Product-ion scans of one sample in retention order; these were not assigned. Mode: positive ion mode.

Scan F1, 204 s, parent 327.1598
308.127:25 307.088:31 302.104:33 297.114:79 297.020:36 296.138:28 287.044:29 285.110:100 285.075:34 271.098:97 253.086:45 241.051:38 240.067:19 239.071:71 239.038:24 236.123:25 217.051:20 211.082:18 207.034:27 201.060:25 201.030:22 199.043:22 197.101:22 197.056:19 192.775:31 191.029:32 190.067:29 185.063:18 183.005:18 175.047:31 161.060:29 157.056:25 149.130:29 135.115:20 123.078:35 107.049:23

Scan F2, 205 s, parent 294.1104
294.111:100 292.152:7 279.096:9 275.104:7 274.147:25 274.039:6 272.039:8 270.076:15 269.921:8 264.052:8 257.137:14 257.070:7 256.130:7 255.172:9 251.067:31 251.033:14 224.925:6 213.050:7 207.136:9 207.112:7 202.166:8 202.088:13 197.027:8 194.912:9 193.059:7 189.046:8 187.013:11 186.973:7 175.987:11 175.039:8 172.074:11 148.055:9 147.045:30 146.120:10 109.098:10 98.969:8

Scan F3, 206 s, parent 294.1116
294.111:100 290.083:5 288.908:6 283.081:7 282.065:11 279.080:6 276.978:9 275.156:7 275.066:6 274.147:8 272.100:6 269.132:6 269.074:7 265.945:7 264.056:16 263.046:7 252.060:6 251.071:20 248.952:6 246.064:8 246.003:7 235.970:7 231.033:9 226.083:8 225.112:7 199.072:7 195.018:8 194.059:7 193.833:3 189.047:8 177.161:6 176.939:4 172.071:6 158.926:12 147.040:10 120.036:7

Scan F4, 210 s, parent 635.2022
635.195:43 626.286:10 625.269:20 589.197:18 573.264:9 555.269:17 486.202:9 485.182:25 475.167:13 467.172:15 449.156:8 435.070:9 420.217:9 369.676:8 369.166:9 368.670:59 368.171:100 365.102:8 359.156:9 355.126:8 351.166:7 350.655:13 350.156:20 341.156:9 337.115:9 327.066:16 327.031:9 241.039:14 231.086:11 207.069:9 177.058:10 161.128:7 161.059:10 145.050:9 127.043:10 97.029:7

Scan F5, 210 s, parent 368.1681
368.169:100 359.661:10 359.164:37 353.220:5 352.745:4 350.161:5 347.019:4 341.659:4 335.160:5 330.084:4 321.157:4 315.087:8 315.050:4 302.151:4 283.060:5 279.211:4 259.095:4 259.052:5 257.116:4 237.032:4 221.082:4 215.066:4 207.065:5 195.105:4 193.077:4 181.046:4 180.916:4 145.053:6 127.039:9 121.101:7 110.958:6 109.022:5 97.031:5 91.011:4 87.043:6 85.028:9

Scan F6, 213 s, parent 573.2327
573.234:100 570.655:4 570.285:7 557.206:5 556.224:4 533.262:7 529.241:12 513.651:5 512.205:4 495.205:6 486.962:4 486.161:5 477.212:7 474.744:7 467.177:4 459.198:7 455.163:4 454.488:4 444.254:5 419.772:4 409.186:5 399.349:4 367.099:4 345.245:6 343.187:7 337.115:4 324.144:4 312.122:10 269.076:5 207.070:5 199.073:6 196.083:4 191.141:4 176.073:6 175.029:4 134.056:4

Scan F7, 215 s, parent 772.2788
769.395:11 769.341:8 729.264:8 725.600:6 693.337:8 670.051:9 660.097:7 620.019:6 585.098:8 561.219:6 531.434:8 478.818:7 457.106:7 422.224:7 384.654:9 376.670:17 369.113:11 267.051:8 265.027:6 243.128:20 242.120:61 229.127:11 225.110:29 224.107:100 208.065:9 207.122:8 207.067:34 200.120:6 198.128:10 197.129:8 193.047:6 175.041:11 161.025:7 111.075:9 105.035:15 77.036:7

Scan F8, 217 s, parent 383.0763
383.074:28 374.949:5 374.043:5 372.158:6 371.197:5 361.131:7 347.075:5 345.232:6 344.052:7 339.043:7 338.218:6 337.665:6 335.069:5 316.144:6 314.140:5 313.145:11 313.121:5 303.067:5 300.030:5 290.952:6 286.162:5 284.046:5 271.104:5 253.015:6 251.131:5 224.098:5 216.104:5 207.051:5 205.069:8 201.038:5 195.118:5 189.053:5 180.085:6 161.134:5 105.033:100 77.037:6

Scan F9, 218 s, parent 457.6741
457.675:100 450.670:2 449.170:3 448.670:4 443.676:2 442.665:5 442.190:2 439.178:2 434.482:2 422.693:2 422.182:2 421.680:4 412.672:2 409.168:3 408.675:4 406.673:3 400.658:3 400.166:5 399.691:2 391.156:2 386.661:2 380.128:2 371.651:2 360.136:2 341.653:2 319.108:2 291.105:2 245.205:2 233.083:2 230.094:2 229.085:2 225.052:2 170.066:2 159.093:2 132.079:2 130.066:7

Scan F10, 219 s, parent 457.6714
457.674:100 456.125:3 455.249:3 450.662:7 449.173:3 449.142:3 448.661:6 447.952:3 447.189:4 444.720:3 435.214:3 434.059:3 421.686:5 419.155:4 400.666:3 391.176:4 360.138:9 359.406:4 359.199:7 354.104:3 338.066:3 328.114:3 309.115:6 300.060:5 279.094:5 237.170:4 229.079:3 205.079:3 195.091:4 193.047:3 177.081:4 167.012:5 159.090:7 141.072:3 130.067:14 109.018:3

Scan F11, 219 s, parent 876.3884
876.395:100 830.327:9 803.370:7 745.311:9 715.329:9 687.340:7 661.720:8 660.214:7 633.298:7 616.273:11 518.195:9 475.198:7 433.140:9 431.223:9 412.155:8 405.435:8 377.255:8 355.129:7 351.224:7 348.080:7 323.962:7 313.122:14 286.053:11 285.129:8 273.073:9 261.117:12 234.134:15 233.130:28 227.113:9 214.086:8 208.070:9 207.062:9 181.051:10 175.084:7 159.098:8 145.048:7

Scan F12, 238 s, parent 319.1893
319.192:100 316.925:6 310.094:10 302.145:6 300.084:7 298.109:15 297.322:11 293.041:15 288.052:10 283.100:11 283.073:7 275.089:7 270.929:8 264.144:7 263.082:6 261.104:10 259.095:7 257.917:6 257.073:6 246.041:8 243.099:12 243.075:6 240.067:8 230.081:7 229.091:14 229.062:8 219.128:6 212.085:8 212.064:6 203.109:7 200.036:6 199.955:9 190.087:6 163.110:6 149.098:8 144.078:9

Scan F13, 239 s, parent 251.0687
251.073:100 238.951:10 232.134:7 227.071:8 221.925:19 217.121:8 212.894:14 209.050:17 200.048:10 193.967:11 192.145:11 187.038:11 180.145:9 179.104:10 173.029:9 166.052:8 161.095:15 155.973:7 117.989:12 104.106:11

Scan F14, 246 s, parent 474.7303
474.730:100 473.159:3 467.713:2 466.732:4 466.230:4 465.715:8 464.656:2 461.732:2 460.729:6 460.220:2 459.722:8 451.743:2 445.731:2 431.719:3 427.212:2 417.210:3 411.197:4 394.831:2 362.116:2 361.150:2 341.176:2 340.212:2 339.167:2 335.120:2 333.173:2 325.676:2 317.149:2 314.045:2 305.121:3 292.166:2 279.114:2 255.092:2 250.096:2 249.077:6 199.076:2 134.064:2

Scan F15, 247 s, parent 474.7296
474.730:100 468.230:2 468.064:1 467.250:2 467.209:1 466.720:2 466.224:5 465.723:9 461.233:1 460.725:3 460.223:3 459.724:3 452.227:4 451.721:1 445.727:1 435.001:1 427.152:1 425.690:1 417.213:2 411.700:2 411.210:1 395.682:1 388.143:1 368.657:1 354.663:1 339.657:1 328.652:2 310.126:2 309.147:1 307.102:3 296.118:2 265.122:2 257.795:1 255.110:1 249.073:1 229.079:1

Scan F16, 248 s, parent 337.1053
337.106:100 335.230:5 335.103:4 331.154:5 324.113:6 321.245:4 316.116:4 315.933:4 314.915:3 304.037:5 303.038:3 297.106:4 294.919:8 289.096:5 285.112:3 282.095:12 281.065:6 273.097:7 246.079:8 243.099:4 241.050:4 237.127:5 233.972:4 225.095:4 221.158:4 219.171:11 193.086:4 191.175:5 179.152:7 177.048:4 168.869:4 163.108:4 161.131:16 159.118:9 133.100:4 105.073:6

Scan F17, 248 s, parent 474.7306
474.731:100 468.727:1 468.246:1 467.740:1 466.739:2 466.226:2 465.724:7 461.234:2 460.730:2 460.231:1 459.729:3 451.730:1 450.718:1 426.211:1 425.696:1 417.212:1 414.174:1 411.698:1 411.200:1 398.144:1 396.692:1 396.204:1 390.189:1 368.663:1 368.143:1 366.683:1 359.169:1 337.150:1 310.119:1 309.078:1 301.098:1 269.078:1 257.100:1 245.082:1 229.088:1 177.053:1

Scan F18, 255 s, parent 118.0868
118.085:100 96.996:11 90.021:8 89.044:5

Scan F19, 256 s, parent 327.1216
327.122:100 325.122:3 314.116:2 298.124:4 297.114:4 296.061:3 295.136:3 291.091:2 288.073:2 285.815:2 285.107:8 283.095:8 281.161:3 281.090:3 271.181:3 271.090:2 269.075:2 263.904:2 261.028:2 257.079:2 253.086:2 242.059:6 241.044:4 237.089:3 221.063:3 217.065:3 212.079:4 209.066:3 200.078:2 199.074:4 192.067:2 189.059:2 187.076:2 185.046:2 135.047:2 81.034:2

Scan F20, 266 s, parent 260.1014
260.103:61 258.093:6 245.079:7 244.072:17 243.104:17 243.069:10 241.085:7 236.946:11 234.948:5 231.064:14 230.055:16 229.051:100 227.073:28 226.068:12 217.086:10 217.052:32 213.052:7 206.052:11 205.050:48 203.071:11 202.025:7 201.055:12 199.947:5 199.073:6 199.032:5 196.044:5 189.056:33 181.071:5 177.052:18 174.034:8 171.073:6 161.059:6 159.079:6 153.906:7 145.065:12 131.049:5

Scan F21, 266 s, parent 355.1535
353.230:100 353.132:14 352.880:19 351.070:19 349.929:26 349.061:72 336.021:29 335.052:35 332.085:51 331.048:16 330.099:23 322.326:13 308.910:35 306.895:33 299.966:28 298.079:21 296.117:17 284.986:26 281.143:20 278.948:15 218.154:27 194.184:24 192.246:24 182.085:23 172.953:36 159.100:20 145.073:37 121.028:22 105.059:34 90.975:17

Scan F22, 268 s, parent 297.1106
297.112:100 293.314:4 283.076:10 268.955:14 264.941:8 258.893:9 253.928:7 251.063:10 250.929:10 248.999:12 239.138:6 232.132:4 231.107:8 231.068:7 230.930:13 229.085:7 212.922:7 203.188:8 199.067:7 194.911:10 179.137:12 135.082:7 131.089:9

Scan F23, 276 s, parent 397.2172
397.220:23 305.145:4 304.144:15 303.139:100 289.162:5 275.141:2 265.159:17 259.115:2 237.130:10 233.099:5 223.111:6 221.095:5 219.082:5 210.101:2 207.082:3 199.112:10 197.098:18 195.085:3 191.088:2 185.096:2 184.089:3 183.079:3 173.097:26 171.081:3 169.067:2 165.071:4 159.079:4 158.074:6 157.065:8 156.090:4 155.086:18 145.067:3 135.081:2 129.070:3 128.062:3 81.070:4

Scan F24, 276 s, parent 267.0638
267.064:100 265.154:11 265.082:13 251.197:9 251.070:7 184.086:5 159.045:9 136.027:7 129.056:14 125.101:11 120.079:11 99.985:10

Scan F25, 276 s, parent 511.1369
511.132:70 509.220:23 509.166:9 498.265:9 479.209:8 475.031:9 464.675:9 451.239:9 435.086:8 402.113:9 380.012:8 371.138:10 309.115:9 305.064:8 299.065:9 285.076:55 281.079:29 274.069:11 268.071:13 267.100:32 267.065:100 266.231:10 265.086:45 255.041:9 253.081:13 251.070:23 225.001:8 205.081:8 200.114:8 199.113:75 181.059:8 180.106:9 175.035:10 170.076:12 158.070:9 157.064:14

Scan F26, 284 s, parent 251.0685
251.071:100 249.061:6 246.995:6 245.017:9 240.053:13 236.009:7 235.938:7 234.942:18 234.021:7 231.053:16 229.089:7 226.921:5 222.034:6 221.070:14 203.076:6 202.998:10 198.024:6 189.074:9 184.978:8 184.036:5 180.053:6 171.055:12 166.086:7 156.055:8 122.032:6

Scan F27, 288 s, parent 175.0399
175.041:100 171.047:29 162.043:26 161.036:12 157.979:6 156.963:7 152.951:9 152.024:7 149.014:6 147.045:11 145.051:8

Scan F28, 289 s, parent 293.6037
291.098:20 282.099:100 281.075:11 275.158:10 273.090:13 272.197:11 269.076:14 260.098:11 255.078:10 253.083:13 251.095:9 251.066:22 248.082:18 242.093:11 230.089:18 217.054:10 216.083:11 210.266:10 209.095:8 207.087:9 201.087:9 200.092:9 193.096:12 192.090:8 189.059:9 175.122:12 175.082:9 175.039:29 166.047:9 164.046:10 158.110:16 130.054:11 119.093:9 100.991:14 93.070:12

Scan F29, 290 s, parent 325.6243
323.050:36 298.116:100 297.113:52 286.123:30 285.104:54 282.101:93 271.090:46 264.243:33 259.099:57 258.161:33 255.066:29 250.037:28 239.059:39 237.006:29 235.005:38 231.122:40 231.071:36 219.073:29 217.100:35 212.113:37 203.031:31 198.063:34 198.010:43 192.065:31 187.082:37 185.092:33 185.078:34 181.063:34 171.087:36 168.064:33 168.036:36 167.069:31 163.018:33 161.139:28 147.080:34 105.029:30

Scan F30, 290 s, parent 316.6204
305.112:9 296.108:2 294.108:19 291.103:10 289.104:2 285.094:3 283.097:8 282.095:100 282.025:2 273.092:16 273.045:3 269.111:3 269.070:2 268.095:4 260.099:4 259.090:2 251.096:4 243.059:4 242.093:5 234.084:2 231.078:2 215.090:3 209.089:2 207.064:2 206.101:2 194.071:3 193.094:3 189.079:2 189.046:3 175.038:2 161.063:4 150.062:2 149.059:5 97.991:4 95.049:2 81.032:3

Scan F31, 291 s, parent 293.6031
283.125:12 282.096:100 278.118:8 276.105:9 275.203:14 275.025:9 271.918:9 271.062:11 260.922:9 259.071:13 254.110:12 251.096:12 251.068:29 241.023:9 239.101:12 235.067:11 234.953:8 233.119:8 233.083:9 229.078:11 224.155:8 217.054:12 216.091:27 215.110:24 215.084:9 211.972:8 201.092:8 197.057:9 185.064:9 180.056:8 179.139:16 171.118:13 156.080:9 111.081:9 107.086:8 81.034:10

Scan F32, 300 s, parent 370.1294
370.130:100 368.317:6 360.377:7 356.118:9 355.105:14 352.977:8 350.927:5 345.376:5 341.136:5 340.086:17 330.118:5 328.136:5 327.160:19 327.110:5 327.091:5 322.064:5 312.095:7 303.870:6 299.905:9 299.144:5 283.094:5 258.052:6 254.078:5 251.145:6 234.148:5 222.124:6 216.970:4 215.094:5 201.090:6 198.055:5 189.123:6 157.077:6 143.084:7 143.016:6 134.061:7 84.960:5

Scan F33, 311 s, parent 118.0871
118.122:12 118.087:100 117.958:5

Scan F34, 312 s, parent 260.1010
260.101:79 258.274:4 244.074:18 243.063:10 239.116:4 236.948:5 233.041:5 231.106:9 230.059:18 229.052:100 228.076:9 227.072:26 226.854:6 218.939:6 217.083:11 217.049:12 215.072:8 213.054:10 211.038:6 206.060:9 205.051:38 202.065:5 201.058:8 199.078:7 194.992:4 189.057:14 189.007:4 187.073:5 177.058:6 171.078:4 162.032:4 161.058:7 155.088:7 145.061:6 117.072:5 97.108:5

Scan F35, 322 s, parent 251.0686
251.069:100 250.972:1

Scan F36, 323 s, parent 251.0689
251.068:100 134.061:1

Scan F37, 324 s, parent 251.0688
251.069:100 134.060:1

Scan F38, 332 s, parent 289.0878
289.089:2 287.085:4 285.045:6 284.085:3 278.078:6 276.082:9 275.077:100 273.065:4 269.077:3 268.067:3 267.074:5 267.030:2 266.271:2 266.071:80 258.069:3 257.246:2 257.067:27 251.067:16 249.077:2 248.057:3 239.038:2 231.085:4 230.090:5 229.088:29 213.054:3 211.078:5 187.040:6 176.044:2 175.039:6 170.040:4 165.071:4 161.032:1 155.085:7 147.038:2 138.034:2 128.066:2

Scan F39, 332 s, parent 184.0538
184.054:13 182.054:28 179.051:54 177.175:7 176.007:7 173.039:13 171.956:5 171.051:11 170.199:6 170.043:100 169.064:8 169.038:7 165.110:5 162.967:6 162.043:8 161.114:7 161.038:85 160.018:9 159.967:12 158.071:10 157.063:9 156.089:8 152.032:52 143.056:10 143.021:14 141.956:17 131.972:8 129.066:6 125.998:11 124.976:6 124.032:7 97.103:6

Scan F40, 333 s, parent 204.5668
199.072:18 193.061:64 192.046:94 191.056:50 179.039:25 176.019:27 175.152:20 172.020:35 170.043:100 169.018:18 162.066:30 161.128:44 161.036:22 160.190:27 152.956:21 152.035:27 149.134:10 149.042:26 147.119:56 145.101:20 145.029:21 139.990:20 135.940:25 133.027:14 132.096:17 126.986:18 120.095:25 119.085:19 112.035:34 109.098:20

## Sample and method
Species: Citrus sinensis
Instrument: maXis 4G
Preparation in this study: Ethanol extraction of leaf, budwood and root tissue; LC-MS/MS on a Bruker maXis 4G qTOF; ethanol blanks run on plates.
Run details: setting: orchard grove; strain: Parson Brown scion; health: Sick; genotype: rootstock Sour Orange; material: Roots; extract: ethanol; disease rating: 3.5
Dataset: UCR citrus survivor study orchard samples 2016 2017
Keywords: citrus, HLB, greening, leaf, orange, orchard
